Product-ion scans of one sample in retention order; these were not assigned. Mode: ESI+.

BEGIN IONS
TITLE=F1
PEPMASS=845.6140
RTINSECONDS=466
171.075 8
185.109 7
189.098 12
207.103 39
208.139 8
233.082 13
235.096 17
251.094 41
261.079 25
269.101 9
279.084 100
280.085 32
297.094 58
298.108 19
314.213 19
449.224 13
479.321 8
501.319 7
561.335 19
673.465 24
674.455 9
675.478 7
683.075 7
733.497 15
735.522 9
785.576 12
842.651 9
845.615 61
END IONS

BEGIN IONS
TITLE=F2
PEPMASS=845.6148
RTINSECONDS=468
136.113 10
171.074 7
207.104 31
211.055 8
215.065 19
217.083 16
232.151 7
233.084 30
234.078 7
235.084 7
243.063 7
251.090 7
279.085 64
280.092 16
296.117 8
297.091 35
298.102 10
330.922 8
561.350 11
622.415 7
673.471 21
674.479 8
733.499 13
785.594 22
786.612 8
842.641 14
843.640 9
845.611 100
END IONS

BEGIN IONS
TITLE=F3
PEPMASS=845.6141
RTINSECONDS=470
143.093 5
161.095 5
187.076 9
189.092 13
207.107 7
217.086 6
233.082 10
235.095 20
236.102 9
243.067 5
251.094 9
252.093 5
261.070 5
279.092 65
280.094 9
297.100 27
317.176 11
539.367 6
561.345 8
563.313 10
621.346 8
673.460 11
734.503 10
735.509 6
785.592 8
842.646 8
843.668 8
845.606 100
END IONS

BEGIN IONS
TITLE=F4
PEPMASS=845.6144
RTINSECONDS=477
167.072 7
185.108 8
205.091 13
217.087 10
226.938 8
233.085 10
251.090 8
261.074 19
261.172 6
279.089 100
280.095 6
297.100 72
298.100 16
409.219 8
449.216 13
561.347 14
562.342 12
621.376 14
673.469 23
678.587 6
732.536 8
733.506 11
768.524 6
785.592 9
786.617 10
789.534 6
842.651 23
845.612 53
END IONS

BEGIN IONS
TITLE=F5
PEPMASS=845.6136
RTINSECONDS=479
147.078 9
186.168 8
205.088 16
207.100 17
216.075 10
216.947 9
217.090 19
223.093 9
233.085 17
235.098 10
236.092 8
251.089 26
261.076 26
265.099 8
279.087 100
280.091 14
297.098 95
298.102 16
306.171 8
337.084 8
449.217 13
561.331 27
673.489 13
674.458 11
733.486 11
734.493 12
785.633 11
845.616 85
END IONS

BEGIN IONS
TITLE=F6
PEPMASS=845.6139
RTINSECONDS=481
155.084 10
171.083 8
207.100 9
217.086 10
223.091 8
233.084 65
235.106 12
236.102 15
251.092 12
252.093 11
261.076 22
279.088 72
280.087 30
297.097 71
298.098 44
305.169 10
315.109 9
409.222 11
491.326 9
525.148 9
562.336 9
621.381 9
673.460 18
674.471 10
734.491 9
785.601 11
786.609 23
845.606 100
END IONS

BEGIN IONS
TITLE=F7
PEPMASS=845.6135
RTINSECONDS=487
177.088 4
181.055 5
193.097 5
215.076 5
233.079 15
235.096 9
251.098 6
258.154 6
260.165 100
261.076 8
261.169 11
262.090 4
279.087 35
280.092 21
297.099 48
305.167 7
313.241 5
333.294 4
337.091 6
417.297 5
449.216 6
561.346 10
604.472 5
690.529 4
733.486 5
734.488 8
785.607 4
845.625 29
END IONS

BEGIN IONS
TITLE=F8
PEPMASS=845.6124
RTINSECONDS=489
163.042 4
189.074 4
205.085 4
215.074 8
219.065 6
222.161 5
233.078 12
235.091 5
251.093 14
258.149 13
259.149 7
260.166 100
261.077 7
261.167 20
279.087 45
297.099 26
298.095 8
305.168 5
336.909 5
340.157 5
417.298 5
537.415 4
621.362 4
673.457 8
733.505 5
785.586 7
786.635 4
845.610 29
END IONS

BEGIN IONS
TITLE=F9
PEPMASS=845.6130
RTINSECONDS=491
167.071 12
179.103 15
187.078 14
189.091 18
205.084 14
233.073 26
237.082 14
250.063 12
251.092 16
258.157 24
260.165 80
262.171 11
263.101 13
279.087 89
280.104 14
293.152 12
297.099 100
319.109 11
369.239 12
403.280 12
409.244 13
578.375 13
673.466 20
733.474 19
734.486 16
785.575 21
786.590 12
845.622 76
END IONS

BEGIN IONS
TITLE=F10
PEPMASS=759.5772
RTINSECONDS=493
167.055 6
174.131 5
198.092 6
204.103 5
221.089 6
222.152 5
235.069 6
244.171 6
253.066 5
279.200 12
286.174 7
299.064 7
312.224 6
314.226 5
316.178 8
344.994 7
366.146 5
405.183 5
484.328 5
535.330 6
536.322 12
571.573 6
630.372 6
647.446 36
650.457 7
756.512 6
757.399 5
759.572 100
END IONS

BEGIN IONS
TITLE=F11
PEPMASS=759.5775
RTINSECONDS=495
130.068 3
202.113 3
209.124 5
243.942 3
252.133 3
280.159 4
286.182 6
288.207 4
294.058 5
301.062 4
314.207 5
316.189 3
324.138 3
405.183 5
423.201 5
426.202 3
438.305 3
492.335 3
517.309 4
535.324 17
536.333 6
537.329 3
538.320 3
647.451 36
650.447 5
704.410 4
757.517 4
759.572 100
END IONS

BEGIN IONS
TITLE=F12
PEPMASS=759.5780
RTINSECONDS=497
179.103 3
182.050 5
207.061 4
224.056 3
225.040 3
253.071 3
255.078 2
285.196 3
299.059 4
300.057 3
301.073 3
311.256 2
316.110 3
391.274 4
406.255 3
407.207 3
423.199 6
424.197 4
432.317 2
517.316 7
535.318 21
536.323 9
554.303 2
647.445 33
648.459 12
651.479 3
710.974 4
759.571 100
END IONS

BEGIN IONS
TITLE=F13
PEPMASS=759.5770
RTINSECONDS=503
137.149 3
164.078 3
185.168 2
242.105 2
253.070 3
254.102 2
274.197 2
286.187 3
287.214 2
299.164 2
306.139 3
360.039 2
405.192 4
423.199 8
494.331 2
497.280 2
498.247 2
517.309 2
518.308 2
533.391 2
535.326 20
536.330 8
537.328 3
647.452 27
648.463 7
649.454 2
651.465 2
759.578 100
END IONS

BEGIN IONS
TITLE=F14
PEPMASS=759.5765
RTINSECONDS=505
181.054 4
225.145 2
226.951 4
235.055 5
253.073 5
254.081 2
260.167 4
314.210 3
355.072 2
359.022 3
405.193 3
406.195 3
423.205 10
424.199 6
441.404 2
473.352 2
507.321 3
517.307 8
518.318 2
524.272 2
535.323 21
536.324 4
573.526 2
647.454 33
648.453 13
649.460 3
756.552 2
759.578 100
END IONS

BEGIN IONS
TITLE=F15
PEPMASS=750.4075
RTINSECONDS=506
142.941 5
181.045 6
209.087 7
253.062 14
259.135 12
260.164 15
262.171 7
271.093 9
286.177 7
288.188 16
353.069 6
356.070 6
442.288 6
487.181 7
488.195 6
512.503 6
523.197 9
577.334 6
632.423 6
654.343 6
693.341 8
694.347 9
695.340 15
696.402 6
709.381 100
710.387 43
711.377 45
712.388 26
END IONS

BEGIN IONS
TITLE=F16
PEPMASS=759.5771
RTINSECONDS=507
136.083 3
180.068 4
181.068 4
225.040 2
226.961 4
227.100 3
253.083 4
254.071 3
260.162 2
269.257 3
286.213 3
311.065 3
313.049 3
359.030 3
405.190 3
423.198 10
424.194 6
508.771 3
517.322 3
518.301 3
535.317 32
536.329 6
599.317 3
621.950 3
647.451 27
648.446 16
649.674 3
759.577 100
END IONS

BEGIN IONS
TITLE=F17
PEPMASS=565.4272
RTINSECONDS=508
158.961 7
226.946 23
227.110 5
233.221 10
237.259 8
288.272 7
311.323 6
348.901 6
521.386 7
522.356 4
547.242 7
561.303 7
562.503 5
563.359 6
563.487 7
565.428 100
END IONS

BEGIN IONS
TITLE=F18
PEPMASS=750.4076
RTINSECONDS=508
109.095 6
135.037 9
142.180 6
147.117 6
163.075 6
181.065 8
239.138 9
253.066 15
260.167 7
276.162 7
287.191 8
288.232 6
289.128 9
304.200 6
333.059 18
351.083 9
403.203 6
490.238 6
519.307 6
521.226 9
571.284 6
693.342 20
709.381 100
710.386 54
711.379 36
712.382 20
729.396 7
750.409 8
END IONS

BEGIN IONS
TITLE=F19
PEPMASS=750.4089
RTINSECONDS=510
219.188 4
235.133 7
239.168 8
253.077 15
269.103 11
287.159 7
288.192 5
318.142 5
379.165 4
480.144 5
487.167 4
489.195 4
489.406 5
542.971 6
566.450 6
571.228 6
635.215 5
637.283 4
653.337 4
656.320 5
691.144 7
693.367 10
708.824 4
709.379 100
710.383 37
711.382 25
712.376 6
738.688 5
END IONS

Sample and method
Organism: Pseudomonas aeruginosa
MS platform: microTOF LC
Genotype: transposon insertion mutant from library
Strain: PA14
Extract: ethyl acetate/methanol
Study: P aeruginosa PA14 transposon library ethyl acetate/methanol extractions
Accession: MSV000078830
